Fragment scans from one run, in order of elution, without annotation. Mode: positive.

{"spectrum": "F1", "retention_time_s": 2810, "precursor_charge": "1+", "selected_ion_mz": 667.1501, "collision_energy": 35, "peaks": {"287.0304": 100, "535.0207": 76}}

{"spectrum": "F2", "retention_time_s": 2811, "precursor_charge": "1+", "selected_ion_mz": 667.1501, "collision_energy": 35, "peaks": {"287.0923": 100, "288.0583": 49, "535.1022": 64, "536.0600": 59}}

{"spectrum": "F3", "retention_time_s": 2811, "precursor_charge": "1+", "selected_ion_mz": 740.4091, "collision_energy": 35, "peaks": {"235.0864": 15, "247.0204": 4, "249.0442": 9, "279.0237": 9, "293.0448": 8, "321.0223": 4, "323.0900": 8, "334.9391": 5, "336.9630": 6, "367.0533": 9, "379.0593": 4, "380.9725": 10, "410.9767": 5, "599.0247": 5, "644.6082": 5, "659.1581": 7, "686.4946": 36, "687.0976": 100, "722.4391": 11}}

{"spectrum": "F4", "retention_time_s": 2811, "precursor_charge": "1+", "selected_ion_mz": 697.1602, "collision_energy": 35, "peaks": {"302.1718": 7, "317.1250": 100, "479.1728": 5, "521.1299": 4, "565.0617": 34, "611.1212": 11}}

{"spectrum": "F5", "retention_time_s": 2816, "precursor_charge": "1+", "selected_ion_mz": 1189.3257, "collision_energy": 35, "peaks": {"879.0267": 100}}

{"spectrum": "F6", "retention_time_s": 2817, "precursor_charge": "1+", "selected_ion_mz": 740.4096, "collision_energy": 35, "peaks": {"234.9366": 14, "249.0477": 8, "278.9252": 10, "293.1016": 7, "323.0386": 9, "334.9360": 5, "337.0027": 8, "367.0601": 7, "380.9951": 6, "599.0654": 4, "642.9279": 4, "645.0024": 6, "659.1802": 6, "686.3178": 10, "687.0250": 100, "722.3252": 12}}

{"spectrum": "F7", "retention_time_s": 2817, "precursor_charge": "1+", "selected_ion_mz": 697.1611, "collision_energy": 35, "peaks": {"302.0493": 5, "317.1202": 100, "479.1064": 4, "565.1537": 35, "611.0854": 10}}

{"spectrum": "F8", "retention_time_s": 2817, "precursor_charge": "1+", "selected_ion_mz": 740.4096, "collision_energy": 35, "peaks": {"235.0207": 9, "236.0771": 4, "278.8556": 6, "279.9091": 5, "293.1688": 4, "322.9438": 5, "334.9788": 5, "599.9733": 5, "645.6194": 5, "659.8571": 5, "686.7073": 6, "687.9375": 100, "723.3057": 11}}

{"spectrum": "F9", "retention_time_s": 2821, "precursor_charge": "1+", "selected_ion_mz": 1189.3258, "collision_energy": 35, "peaks": {"658.9037": 100}}

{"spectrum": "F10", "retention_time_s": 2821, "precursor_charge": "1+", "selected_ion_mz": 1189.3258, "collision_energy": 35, "peaks": {"483.3252": 20, "642.5377": 60, "738.4061": 63, "1005.2203": 100, "1007.4014": 97, "1039.1765": 63}}

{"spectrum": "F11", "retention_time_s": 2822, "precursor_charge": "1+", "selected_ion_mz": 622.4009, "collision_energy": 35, "peaks": {"265.1000": 4, "605.1530": 100}}

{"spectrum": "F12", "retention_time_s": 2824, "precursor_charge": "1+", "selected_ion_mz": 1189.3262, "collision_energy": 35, "peaks": {"745.3630": 57, "819.4513": 100, "919.3695": 80}}

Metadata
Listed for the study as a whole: Petroselinum crispum, blank sample
Mass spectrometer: LTQ-FT (Thermo Fisher Scientific)
Run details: tissue: shoot; cultivar: Paramount; treatment: greenhouse grown
Dataset: LC-MS analysis of parsley
Accession: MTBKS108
